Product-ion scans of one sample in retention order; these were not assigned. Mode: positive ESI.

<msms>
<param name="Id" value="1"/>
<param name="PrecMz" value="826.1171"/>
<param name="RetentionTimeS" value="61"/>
<Mz>622.0284 188.0711 205.0968 623.0250 203.0516 644.0109</Mz>
<RelativeIntensity>100 27 18 13 8 4</RelativeIntensity>
</msms>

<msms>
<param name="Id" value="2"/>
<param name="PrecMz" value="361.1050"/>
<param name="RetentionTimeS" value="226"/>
<Mz>137.0600 201.0070 158.9977 175.0750 187.0763 98.9769 219.0170 170.9985 291.1009 151.0376 110.9759 130.9994 138.0647 261.0287 245.0510 263.0538 248.0846 270.0918</Mz>
<RelativeIntensity>100 28 26 16 16 14 13 13 12 11 9 9 8 7 7 7 7 6</RelativeIntensity>
</msms>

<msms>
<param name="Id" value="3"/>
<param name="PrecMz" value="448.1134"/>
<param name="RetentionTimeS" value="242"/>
<Mz>149.0234 279.0403 135.0436 219.0165 261.0292 367.0840 201.0078 448.1125 423.0959 237.0280 150.0248 363.0580 353.1057 280.0429 98.9763 194.9974 333.0488 321.0507</Mz>
<RelativeIntensity>100 26 20 18 18 18 17 17 14 10 9 5 5 4 4 4 4 3</RelativeIntensity>
</msms>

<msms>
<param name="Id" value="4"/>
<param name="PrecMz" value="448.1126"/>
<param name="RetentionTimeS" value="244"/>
<Mz>149.0241 219.0180 279.0389 135.0443 201.0088 261.0318 367.0883 448.1140 423.0968 237.0275 150.0260 158.9972 271.0614 353.0994 323.0870 173.0604 177.0084 130.9991</Mz>
<RelativeIntensity>100 25 22 19 18 18 12 11 11 10 7 7 6 5 5 4 4 4</RelativeIntensity>
</msms>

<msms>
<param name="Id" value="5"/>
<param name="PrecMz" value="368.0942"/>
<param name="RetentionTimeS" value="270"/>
<Mz>135.0439 158.9971 219.0175 98.9761 201.0064 185.0126 124.9916 136.0469 143.0010 237.0272 203.0210 177.0067 170.9956 182.9976</Mz>
<RelativeIntensity>100 19 13 13 12 12 8 7 7 6 5 4 4 3</RelativeIntensity>
</msms>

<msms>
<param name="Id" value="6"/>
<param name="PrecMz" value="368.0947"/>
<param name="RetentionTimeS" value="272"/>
<Mz>135.0441 158.9958 219.0184 201.0078 124.9909 98.9765 185.0123 136.0478 237.0267 143.0018 177.0062 203.0218 110.9749 116.9863 363.0576</Mz>
<RelativeIntensity>100 14 14 12 10 9 9 8 7 7 6 4 3 3 3</RelativeIntensity>
</msms>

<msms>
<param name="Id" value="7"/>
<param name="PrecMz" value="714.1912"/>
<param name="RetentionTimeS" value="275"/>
<Mz>135.0446 347.0982 365.1030 203.0728 487.1477 185.0652 233.0888</Mz>
<RelativeIntensity>100 77 74 69 45 29 28</RelativeIntensity>
</msms>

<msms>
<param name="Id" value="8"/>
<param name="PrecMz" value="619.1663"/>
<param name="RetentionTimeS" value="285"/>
<Mz>540.0062 477.9892 558.0170 475.9946 455.9886 393.9706 415.9737 413.9766 135.0446 331.9541 541.0087 351.9621 457.9831 173.0598 151.0376 269.9352 185.0591 353.9562</Mz>
<RelativeIntensity>100 37 36 21 19 16 14 13 11 10 9 8 7 6 6 5 5 5</RelativeIntensity>
</msms>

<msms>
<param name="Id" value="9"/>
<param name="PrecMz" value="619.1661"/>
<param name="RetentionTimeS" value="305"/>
<Mz>540.0064 477.9892 558.0170 475.9924 393.9703 455.9869 415.9718 413.9786 331.9552 351.9618 541.0104 289.9423 457.9843 353.9533 135.0442 559.0217 291.9371 269.9357</Mz>
<RelativeIntensity>100 43 36 25 25 17 16 15 9 7 7 6 5 5 4 4 4 4</RelativeIntensity>
</msms>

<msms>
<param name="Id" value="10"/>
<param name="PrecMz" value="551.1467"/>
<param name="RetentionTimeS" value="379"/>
<Mz>135.0444 173.0595 313.0754 224.0583 206.0416 215.0472 289.0382 307.0487 168.0446 233.0664 161.0605 231.0319 136.0462 261.0438 159.0387 249.0426 331.0859 127.0062</Mz>
<RelativeIntensity>100 20 18 15 14 12 11 10 9 9 9 8 7 7 7 7 7 6</RelativeIntensity>
</msms>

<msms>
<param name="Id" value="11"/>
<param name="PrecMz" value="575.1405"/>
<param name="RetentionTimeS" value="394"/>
<Mz>135.0446 155.0104 427.0724 136.0475 203.0700 409.0580 337.2764 277.0396 206.9964 441.0489 225.0092 379.0484 263.2342 208.9777 259.0273 397.0573 253.0025 445.0761</Mz>
<RelativeIntensity>100 19 13 11 10 9 7 6 6 6 5 5 5 5 4 4 4 4</RelativeIntensity>
</msms>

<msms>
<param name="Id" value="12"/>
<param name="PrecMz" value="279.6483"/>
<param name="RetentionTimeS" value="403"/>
<Mz>184.0734 124.9986 136.9304 104.1086 162.9491 154.9420 240.0993 166.0624 180.9583 112.9928 86.0968 198.9673 110.9766 118.9207 98.9849 181.0243 239.0954 199.0691</Mz>
<RelativeIntensity>100 67 39 35 34 33 32 24 20 19 18 15 13 12 12 10 10 7</RelativeIntensity>
</msms>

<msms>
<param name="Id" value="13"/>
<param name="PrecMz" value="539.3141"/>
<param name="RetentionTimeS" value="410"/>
<Mz>483.2486 104.1078 502.3297 337.2743 146.9808 484.2506 473.1969 539.3158 184.0740 337.2034 455.1888 510.2785 86.0979 240.0997 319.1950 509.7758 439.2095 105.1103</Mz>
<RelativeIntensity>100 54 18 17 16 16 10 9 8 8 5 5 4 4 4 4 3 3</RelativeIntensity>
</msms>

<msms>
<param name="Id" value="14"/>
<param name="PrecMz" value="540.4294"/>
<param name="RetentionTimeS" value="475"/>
<Mz>340.3200 283.2638 341.3246 540.4273 102.0904 123.1165 284.2691 103.0955</Mz>
<RelativeIntensity>100 39 26 17 9 8 7 5</RelativeIntensity>
</msms>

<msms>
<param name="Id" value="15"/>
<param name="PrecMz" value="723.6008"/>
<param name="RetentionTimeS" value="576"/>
<Mz>723.6002 579.5187 551.5049 184.0716 239.2392</Mz>
<RelativeIntensity>100 15 5 4 4</RelativeIntensity>
</msms>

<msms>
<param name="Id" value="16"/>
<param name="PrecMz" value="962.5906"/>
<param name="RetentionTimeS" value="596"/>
<Mz>962.5883 683.3600 681.3407 682.3517 684.3542</Mz>
<RelativeIntensity>100 7 6 4 3</RelativeIntensity>
</msms>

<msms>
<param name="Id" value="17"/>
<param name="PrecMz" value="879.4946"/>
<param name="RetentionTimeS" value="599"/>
<Mz>879.4945 286.9909 283.0177 577.5188 305.9858 305.0055 281.9828 287.9932 599.5008 603.5378 736.5275 601.5251 268.0043 502.3338 283.9988 604.5376</Mz>
<RelativeIntensity>100 86 14 8 7 6 5 5 5 4 4 4 4 3 3 3</RelativeIntensity>
</msms>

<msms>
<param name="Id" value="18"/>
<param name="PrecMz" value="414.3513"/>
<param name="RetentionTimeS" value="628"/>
<Mz>151.0747 414.3495 191.1068 150.0670 152.0805 205.1225 123.0812 165.0910 177.0905 153.0826 164.0842</Mz>
<RelativeIntensity>100 21 15 14 12 8 5 5 4 4 4</RelativeIntensity>
</msms>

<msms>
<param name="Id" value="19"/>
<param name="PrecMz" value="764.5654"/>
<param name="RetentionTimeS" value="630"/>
<Mz>764.5641 184.0742 195.0051 577.5211 601.5194 623.5059 602.5275 282.2852 721.5155 457.2275 761.5825</Mz>
<RelativeIntensity>100 12 10 8 8 5 5 5 5 5 5</RelativeIntensity>
</msms>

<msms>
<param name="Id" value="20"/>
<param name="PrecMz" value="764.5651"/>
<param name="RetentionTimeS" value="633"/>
<Mz>764.5639 184.0749 164.0079 601.5258 624.5004 721.4667</Mz>
<RelativeIntensity>100 4 3 2 2 2</RelativeIntensity>
</msms>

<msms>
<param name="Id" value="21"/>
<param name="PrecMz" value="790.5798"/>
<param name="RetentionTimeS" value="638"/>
<Mz>790.5803 184.0733 185.0747 284.8150 195.0051 606.5527</Mz>
<RelativeIntensity>100 43 5 5 4 3</RelativeIntensity>
</msms>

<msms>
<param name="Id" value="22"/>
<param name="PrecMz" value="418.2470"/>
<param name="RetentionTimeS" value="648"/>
<Mz>151.0756 416.3658 191.1062 152.0804 150.0674 177.0920 192.1092 135.0809 80.9501 123.0806 163.0730</Mz>
<RelativeIntensity>100 31 22 21 20 7 4 4 4 3 3</RelativeIntensity>
</msms>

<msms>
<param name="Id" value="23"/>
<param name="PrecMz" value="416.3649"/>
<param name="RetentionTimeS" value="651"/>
<Mz>151.0753 416.3651 150.0671 191.1070 152.0803 177.0914 123.0801</Mz>
<RelativeIntensity>100 24 18 17 15 4 3</RelativeIntensity>
</msms>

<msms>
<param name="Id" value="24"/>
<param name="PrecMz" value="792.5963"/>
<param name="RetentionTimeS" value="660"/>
<Mz>792.5950 195.0028</Mz>
<RelativeIntensity>100 1</RelativeIntensity>
</msms>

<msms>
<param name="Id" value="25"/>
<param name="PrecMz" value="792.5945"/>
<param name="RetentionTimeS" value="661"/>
<Mz>792.5960 482.3119</Mz>
<RelativeIntensity>100 1</RelativeIntensity>
</msms>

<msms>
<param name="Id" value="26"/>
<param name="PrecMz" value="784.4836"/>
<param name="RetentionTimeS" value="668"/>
<Mz>784.4863 184.0731 439.2229 325.2105 504.2491 167.9787 185.9903 440.2267 482.2620 782.5832 741.4402 326.2156 782.8657</Mz>
<RelativeIntensity>100 30 8 7 7 4 4 3 2 2 2 2 2</RelativeIntensity>
</msms>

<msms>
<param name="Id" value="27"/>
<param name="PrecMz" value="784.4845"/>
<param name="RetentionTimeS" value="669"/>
<Mz>784.4861 184.0729 325.2114 504.2513 439.2216 185.9902 167.9816 505.2494 461.2073 742.4456 741.4463 326.2148 782.5638</Mz>
<RelativeIntensity>100 13 11 11 7 6 6 3 3 2 2 2 2</RelativeIntensity>
</msms>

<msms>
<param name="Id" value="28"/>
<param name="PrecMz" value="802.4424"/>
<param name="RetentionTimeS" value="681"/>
<Mz>661.4243 663.4232 662.4286 664.4280 599.5021 343.1708 203.9490 802.4359 665.4348 345.1671 800.4591 800.4114 600.4998 799.6504 325.1526 205.9479</Mz>
<RelativeIntensity>100 54 40 15 14 12 9 8 5 5 4 4 4 3 3 3</RelativeIntensity>
</msms>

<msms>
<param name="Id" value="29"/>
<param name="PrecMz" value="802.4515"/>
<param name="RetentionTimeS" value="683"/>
<Mz>661.4249 662.4277 663.4230 664.4284 599.5088 799.6801 343.1725 184.0758 600.5053 205.9486 761.4077 370.1940 399.1995 800.4763</Mz>
<RelativeIntensity>100 50 41 15 11 7 7 5 5 5 4 4 4 4</RelativeIntensity>
</msms>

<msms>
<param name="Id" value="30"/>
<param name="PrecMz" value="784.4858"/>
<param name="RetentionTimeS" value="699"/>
<Mz>784.4865 439.2209 504.2478 167.9791 325.2106 184.0717 185.9905 505.2445 741.4425 482.2647 461.1956 440.2174 639.4936</Mz>
<RelativeIntensity>100 10 10 9 7 6 5 4 3 3 3 2 2</RelativeIntensity>
</msms>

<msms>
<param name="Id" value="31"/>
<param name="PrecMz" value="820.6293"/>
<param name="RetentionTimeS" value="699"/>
<Mz>820.6296 225.9312</Mz>
<RelativeIntensity>100 2</RelativeIntensity>
</msms>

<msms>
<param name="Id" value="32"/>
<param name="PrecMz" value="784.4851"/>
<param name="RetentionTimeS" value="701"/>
<Mz>784.4849 439.2242 504.2497 325.2107 185.9882 167.9809 184.0745 505.2471 440.2240 461.2014 741.4341</Mz>
<RelativeIntensity>100 9 8 8 8 7 6 4 3 2 2</RelativeIntensity>
</msms>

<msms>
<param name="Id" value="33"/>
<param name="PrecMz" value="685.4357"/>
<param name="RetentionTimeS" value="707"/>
<Mz>685.4357</Mz>
<RelativeIntensity>100</RelativeIntensity>
</msms>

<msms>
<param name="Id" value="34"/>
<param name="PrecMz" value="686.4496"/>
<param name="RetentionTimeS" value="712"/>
<Mz>686.4478 671.1206 670.7869 616.5847 671.4557</Mz>
<RelativeIntensity>100 10 6 5 5</RelativeIntensity>
</msms>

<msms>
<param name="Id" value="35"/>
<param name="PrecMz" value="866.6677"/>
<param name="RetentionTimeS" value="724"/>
<Mz>866.6663 641.5186</Mz>
<RelativeIntensity>100 3</RelativeIntensity>
</msms>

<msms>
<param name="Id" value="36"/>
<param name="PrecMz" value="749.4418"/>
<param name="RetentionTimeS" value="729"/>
<Mz>365.1523 367.1642 703.4375 369.1656 705.4379 704.4438 368.1680 345.1786 366.1595 343.1713 370.1703 339.2889 641.5082 639.4954 706.4384 615.4968 441.2006 347.1859</Mz>
<RelativeIntensity>100 91 50 45 28 21 20 14 14 13 13 10 9 8 7 6 6 5</RelativeIntensity>
</msms>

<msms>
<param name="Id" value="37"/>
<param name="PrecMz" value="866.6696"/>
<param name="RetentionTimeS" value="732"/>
<Mz>866.6696 226.9522 641.5048 864.3655 784.4893</Mz>
<RelativeIntensity>100 5 4 3 3</RelativeIntensity>
</msms>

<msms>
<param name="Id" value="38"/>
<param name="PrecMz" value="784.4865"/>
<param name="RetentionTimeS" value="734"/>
<Mz>784.4882 504.2477 325.2139 439.2252 167.9792 184.0729 440.2281 741.4315 226.9504 505.2648 742.4521</Mz>
<RelativeIntensity>100 11 8 8 7 6 3 3 3 3 3</RelativeIntensity>
</msms>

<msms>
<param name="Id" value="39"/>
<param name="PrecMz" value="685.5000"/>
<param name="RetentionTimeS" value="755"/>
<Mz>617.5114 618.5156 619.5146 90.9778</Mz>
<RelativeIntensity>100 41 10 4</RelativeIntensity>
</msms>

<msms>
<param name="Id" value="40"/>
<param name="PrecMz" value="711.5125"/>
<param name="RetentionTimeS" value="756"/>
<Mz>643.5279 644.5301 645.5320 90.9777 369.1598</Mz>
<RelativeIntensity>100 43 11 3 3</RelativeIntensity>
</msms>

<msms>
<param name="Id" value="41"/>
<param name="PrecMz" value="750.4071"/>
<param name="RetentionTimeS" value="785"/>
<Mz>709.3793 711.3805 710.3832 712.3807</Mz>
<RelativeIntensity>100 51 46 15</RelativeIntensity>
</msms>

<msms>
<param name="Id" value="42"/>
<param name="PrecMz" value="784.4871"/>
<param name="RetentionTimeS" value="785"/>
<Mz>784.4860 184.0732 439.2241 504.2467 325.2098 167.9794 185.9919 505.2466 461.2050 440.2215 326.2128 741.4411 782.5699 742.4516 185.0747 124.9376</Mz>
<RelativeIntensity>100 13 9 9 6 5 3 2 2 2 2 2 2 1 1 1</RelativeIntensity>
</msms>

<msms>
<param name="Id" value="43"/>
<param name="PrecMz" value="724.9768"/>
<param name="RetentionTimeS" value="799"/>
<Mz>701.9604 703.9576 711.9545 702.9648 713.9552 681.9554 724.9769 582.0182 704.9614 683.9641 602.0196 712.9624</Mz>
<RelativeIntensity>100 39 29 15 13 10 9 8 6 5 5 3</RelativeIntensity>
</msms>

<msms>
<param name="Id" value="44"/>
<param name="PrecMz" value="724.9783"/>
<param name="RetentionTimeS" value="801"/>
<Mz>701.9612 703.9603 711.9554 681.9546 582.0140 702.9576 713.9560 724.9734 602.0234 683.9569 704.9583 663.9490 712.9579</Mz>
<RelativeIntensity>100 38 25 12 11 10 9 7 6 6 5 5 4</RelativeIntensity>
</msms>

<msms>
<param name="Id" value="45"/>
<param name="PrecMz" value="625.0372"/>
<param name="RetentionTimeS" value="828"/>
<Mz>622.0292 623.0318 540.0063 558.0164 477.9894</Mz>
<RelativeIntensity>100 18 11 4 4</RelativeIntensity>
</msms>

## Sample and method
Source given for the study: food metagenome
Acquired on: maXis
Study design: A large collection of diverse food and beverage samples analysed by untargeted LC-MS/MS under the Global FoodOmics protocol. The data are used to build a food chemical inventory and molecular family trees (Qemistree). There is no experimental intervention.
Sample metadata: method: dilution 1x; material: sesame seed
Title: GFOP - subsets - Qemistree
Repository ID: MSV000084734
